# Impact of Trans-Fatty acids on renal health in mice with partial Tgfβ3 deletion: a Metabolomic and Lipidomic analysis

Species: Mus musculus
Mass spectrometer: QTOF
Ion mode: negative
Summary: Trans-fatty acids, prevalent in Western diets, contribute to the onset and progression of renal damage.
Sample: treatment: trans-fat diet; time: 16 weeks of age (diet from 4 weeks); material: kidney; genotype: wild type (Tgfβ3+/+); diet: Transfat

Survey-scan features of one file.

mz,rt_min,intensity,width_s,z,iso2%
307.856,0.62,1.7e4,5,1,-
336.860,0.62,1.5e4,4,-,-
217.861,0.62,1.3e4,4,-,-
173.871,0.62,1.1e4,4,-,-
304.910,0.62,9.8e3,4,-,-
218.869,0.62,6.1e3,4,-,-
174.878,0.62,5.0e3,4,-,-
453.787,0.62,4.9e3,5,-,-
320.887,0.62,4.4e3,5,-,-
136.910,0.62,4.3e3,5,-,-
92.920,0.62,4.3e3,5,-,-
102.949,0.63,5.8e4,5,1,-
146.939,0.63,5.4e4,5,1,2
190.929,0.63,3.3e4,6,1,8
58.959,0.63,1.7e4,5,-,-
158.979,0.63,1.6e4,5,1,-
532.021,0.63,1.1e4,7,1,22
114.989,0.63,1.1e4,6,1,-
352.855,0.63,9.6e3,5,-,-
101.950,0.63,8.9e3,4,-,-
129.881,0.63,8.7e3,4,-,-
606.039,0.63,5.9e3,6,1,32
339.988,0.63,4.8e3,5,-,-
262.859,0.63,4.8e3,4,-,-
338.869,0.63,4.5e3,6,-,-
100.953,0.63,4.5e3,5,-,-
458.002,0.65,2.3e4,6,-,-
102.934,0.65,7.8e3,5,-,-
189.932,0.65,4.5e3,6,-,-
248.960,0.67,4.8e4,3,-,-
394.890,0.67,5.7e3,5,-,-
112.986,0.68,1.8e5,4,1,-
145.098,0.68,5.0e3,4,-,-
134.047,0.70,2.9e5,3,-,-
168.028,0.70,8.4e4,4,-,-
266.089,0.70,2.9e4,3,-,-
184.001,0.70,2.0e4,3,-,-
154.062,0.70,1.3e4,4,-,-
88.040,0.70,1.0e4,7,-,-
181.071,0.70,8.2e3,3,-,-
100.040,0.70,6.0e3,3,-,-
378.081,0.70,6.0e3,5,1,-
180.066,0.70,6.0e3,4,-,-
146.045,0.72,7.9e4,5,1,-
102.055,0.72,5.1e4,5,1,-
396.126,0.72,3.9e4,4,1,-
302.065,0.72,2.6e4,4,-,-
142.997,0.72,2.6e4,4,-,-
293.041,0.72,1.5e4,4,-,-
390.953,0.72,9.0e3,3,-,-
325.031,0.72,8.8e3,4,-,-
304.062,0.72,8.8e3,4,-,-
179.054,0.72,8.2e3,7,-,-
99.007,0.72,7.2e3,6,-,-
309.095,0.72,6.7e3,4,-,-
93.045,0.72,6.1e3,3,-,-
95.933,0.72,6.0e3,5,-,-
92.025,0.72,5.5e3,9,-,-
309.015,0.72,4.8e3,5,-,-
389.052,0.72,4.4e3,3,-,-
124.006,0.73,1.3e6,5,1,4
267.072,0.73,1.9e5,5,1,2
271.002,0.73,8.3e4,5,1,8
135.030,0.73,6.2e4,6,-,-
243.061,0.73,4.5e4,5,-,-
286.976,0.73,3.6e4,5,1,15
132.029,0.73,2.9e4,7,-,-
181.964,0.73,2.9e4,5,-,-
139.983,0.73,1.5e4,5,-,-
108.019,0.73,1.4e4,7,-,-
111.018,0.73,1.3e4,6,-,-
113.023,0.73,1.3e4,6,-,-
92.926,0.73,1.3e4,5,-,-
183.961,0.73,1.2e4,5,-,-
340.031,0.73,1.1e4,5,-,-
110.023,0.73,9.3e3,5,-,-
175.023,0.73,8.9e3,5,-,-
140.010,0.73,8.1e3,8,-,-
94.924,0.73,7.9e3,6,-,-
356.098,0.73,7.5e3,10,1,-
414.069,0.73,6.6e3,4,-,-
115.002,0.73,6.3e3,9,-,-
106.979,0.73,5.7e3,6,-,-
418.027,0.73,5.6e3,5,-,-
233.859,0.73,5.2e3,7,-,-
59.013,0.73,5.0e3,6,-,-
250.992,0.73,4.7e3,5,-,-
430.044,0.73,4.3e3,8,-,-
160.841,0.75,9.9e5,5,-,-
162.838,0.75,8.9e5,5,-,-
197.806,0.75,6.2e5,5,-,-
195.809,0.75,5.0e5,5,-,-
199.803,0.75,3.1e5,5,-,-
164.834,0.75,2.8e5,5,-,-
360.071,0.75,1.2e5,9,1,2
337.043,0.75,6.5e4,7,1,3
201.800,0.75,5.6e4,5,-,-
151.024,0.75,5.1e4,7,1,-
158.845,0.75,4.9e4,5,-,-
193.034,0.75,4.6e4,6,1,-
